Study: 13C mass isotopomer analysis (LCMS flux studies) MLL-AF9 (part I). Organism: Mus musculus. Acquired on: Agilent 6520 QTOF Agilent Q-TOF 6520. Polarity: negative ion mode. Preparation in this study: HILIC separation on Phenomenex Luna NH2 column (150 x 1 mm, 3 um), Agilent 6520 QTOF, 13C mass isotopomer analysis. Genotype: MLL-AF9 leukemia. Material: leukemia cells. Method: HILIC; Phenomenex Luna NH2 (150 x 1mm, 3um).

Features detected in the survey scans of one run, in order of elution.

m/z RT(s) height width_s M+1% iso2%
368.245 67 2.7e3 69 - -
674.499 67 2.5e3 60 - -
359.115 68 1.5e3 37 - -
330.081 69 1.6e3 48 - -
808.581 74 2.6e3 84 - -
345.088 75 2.7e3 44 - -
210.931 76 1.5e3 37 - -
674.505 77 2.6e3 33 - -
778.577 77 1.4e3 87 - -
479.171 78 1.2e3 67 47 -
606.477 80 2.6e3 49 - -
466.145 80 1.7e3 14 - -
637.500 80 1.4e3 52 - -
271.099 81 3.1e3 58 - -
635.501 81 1.8e3 73 - -
331.103 81 1.3e3 5 - -
663.531 82 2.6e3 84 - -
678.543 83 1.9e3 62 - -
653.539 83 1.7e3 37 - -
752.552 84 4.3e3 43 - -
679.522 84 2.5e3 25 - -
655.538 84 1.5e3 19 - -
666.595 84 1.3e3 10 - -
406.157 85 2.8e3 86 - -
652.542 85 2.4e3 42 - -
401.045 85 1.5e3 39 - -
599.526 85 1.5e3 25 - -
443.233 86 2.2e3 16 - -
516.152 86 1.4e3 84 - -
784.554 86 1.3e3 34 62 -
726.542 88 4.0e3 36 59 -
816.606 88 1.9e3 43 65 -
754.561 88 1.5e3 13 - -
517.274 88 1.4e3 20 - -
673.266 89 3.1e3 5 36 -
642.594 89 2.5e3 84 52 -
703.528 89 2.1e3 23 - -
792.579 89 1.9e3 43 - -
658.567 89 1.8e3 11 - -
671.614 89 1.7e3 54 - -
688.609 89 1.5e3 61 - -
830.624 89 1.4e3 15 - -
600.229 89 1.4e3 11 - -
790.594 90 3.8e3 33 53 56
431.297 90 1.9e3 4 - -
198.953 90 1.8e3 87 - -
672.600 90 1.5e3 47 - -
842.628 90 1.4e3 15 - -
777.563 90 1.3e3 48 - -
409.261 91 3.7e3 6 - -
445.189 91 3.6e3 4 - -
330.081 93 3.5e3 11 - -
261.056 93 1.7e3 21 - -
343.098 93 1.3e3 8 - -
331.104 94 5.3e3 9 - -
423.098 94 3.7e3 6 - -
390.129 94 2.8e3 9 - -
316.064 94 2.2e3 9 - -
215.032 94 1.9e3 10 - -
424.105 94 1.9e3 8 - -
425.093 94 1.8e3 4 - -
174.955 94 1.8e3 11 - -
516.261 94 1.4e3 7 - -
543.276 94 1.4e3 13 - -
360.138 94 1.2e3 12 - -
329.092 95 4.8e3 10 - -
389.123 95 3.0e3 9 - -
317.094 95 2.7e3 8 - -
288.067 95 2.7e3 9 - -
372.135 95 2.5e3 10 - -
303.078 95 2.4e3 12 - -
333.103 95 2.2e3 11 - -
529.283 95 1.9e3 23 - -
332.095 95 1.9e3 9 - -
290.068 95 1.6e3 9 - -
373.128 95 1.5e3 8 - -
458.218 95 1.5e3 16 - -
391.122 95 1.4e3 8 - -
500.246 95 1.4e3 7 - -
339.032 95 1.2e3 6 - -
259.920 96 3.3e3 9 - -
487.279 96 2.9e3 18 - -
276.049 96 2.6e3 8 - -
161.841 96 2.2e3 11 - -
306.072 96 2.2e3 9 - -
415.172 96 2.0e3 12 - -
197.805 96 1.8e3 7 - -
173.956 96 1.8e3 10 - -
304.065 96 1.8e3 11 - -
450.102 96 1.7e3 9 - -
489.265 96 1.5e3 7 - -
219.844 96 1.4e3 11 - -
331.919 96 1.4e3 8 - -
663.335 96 1.2e3 10 - -
509.179 96 1.2e3 5 - -
257.924 97 3.3e3 10 - -
160.841 97 2.8e3 10 - -
141.016 97 2.7e3 16 - -
292.891 97 2.7e3 10 - -
431.176 97 2.6e3 16 - -
260.918 97 2.4e3 11 - -
503.268 97 2.1e3 18 - -
311.910 97 1.9e3 8 - -
128.894 97 1.8e3 8 - -
502.249 97 1.7e3 9 - -
648.283 97 1.4e3 5 - -
619.251 97 1.4e3 5 - -
527.271 97 1.4e3 19 - -
663.345 97 1.3e3 10 - -
174.988 97 1.3e3 12 - -
652.215 97 1.3e3 11 - -
315.110 97 1.2e3 9 - -
288.909 98 4.2e3 8 - -
233.924 98 4.0e3 9 - -
234.922 98 3.8e3 10 - -
470.253 98 3.3e3 15 - -
136.935 98 3.2e3 9 - -
276.930 98 2.4e3 11 - -
162.838 98 2.3e3 14 - -
159.844 98 2.2e3 11 - -
472.248 98 2.2e3 18 - -
270.939 98 2.1e3 9 - -
196.903 98 2.1e3 9 - -
214.913 98 2.0e3 9 - -
356.993 98 1.9e3 9 - -
195.032 98 1.9e3 11 - -
374.142 98 1.8e3 8 - -
287.910 98 1.8e3 10 - -
310.901 98 1.7e3 11 - -
130.889 98 1.5e3 7 - -
545.283 98 1.4e3 16 - -
364.889 98 1.4e3 9 - -
358.157 98 1.4e3 19 - -
335.902 98 1.3e3 9 - -
305.075 98 1.3e3 8 - -
146.865 99 5.4e3 13 - -
670.222 99 3.5e3 12 - -
415.177 99 2.0e3 10 - -
513.292 99 1.7e3 5 - -
134.892 99 1.6e3 13 - -
194.953 99 1.3e3 11 - -
192.957 100 3.9e3 13 - -
148.863 100 1.9e3 13 - -
640.280 100 1.8e3 16 46 -
195.809 100 1.4e3 13 - -
702.536 101 4.1e3 9 - -
197.807 101 1.6e3 15 - -
538.255 102 5.0e3 6 - -
527.279 102 1.3e3 21 - -
648.263 103 3.6e3 6 - -
580.255 103 1.5e3 14 - -
723.593 104 4.8e3 13 39 -
471.253 104 2.9e3 14 - -
684.236 104 2.8e3 5 38 64
695.560 104 2.0e3 14 57 -
496.256 104 1.8e3 10 - -
794.166 104 1.4e3 8 - -
587.317 104 1.3e3 6 - -
722.596 104 1.2e3 11 - -
571.114 105 1.3e3 13 - -
488.271 105 1.3e3 8 - -
519.262 106 1.3e3 8 - -
513.297 107 2.3e3 11 37 -
501.260 107 2.3e3 24 - -
444.237 107 1.6e3 16 - -
429.313 107 1.5e3 7 - -
225.022 107 1.5e3 13 - -
609.284 107 1.4e3 17 - -
515.293 108 3.6e3 16 - -
519.110 108 3.3e3 18 46 -
374.249 108 2.0e3 7 - -
571.317 108 1.4e3 13 - -
572.312 108 1.2e3 16 - -
221.153 109 2.9e3 20 - -
441.283 109 2.7e3 26 - -
242.175 109 2.6e3 13 - -
414.278 109 2.6e3 7 - -
466.160 109 2.4e3 10 - -
361.261 109 2.4e3 8 - -
289.215 109 1.7e3 14 - -
363.231 109 1.5e3 11 - -
661.368 109 1.5e3 23 - -
453.160 109 1.5e3 19 - -
345.120 109 1.4e3 10 - -
665.311 109 1.3e3 12 - -
408.261 110 5.4e3 19 - -
392.286 110 4.2e3 15 - -
530.300 110 3.8e3 17 47 39
585.340 110 2.6e3 13 41 -
149.009 110 2.4e3 18 - -
369.243 110 2.3e3 10 - -
219.173 110 1.9e3 16 - -
297.045 110 1.8e3 20 - -
675.290 110 1.3e3 14 - -
834.485 110 1.3e3 14 - -
313.079 111 5.6e3 23 35 23
453.323 111 2.9e3 15 - -
297.242 111 2.3e3 12 - -
437.140 111 1.9e3 23 - -
466.305 111 1.7e3 15 - -
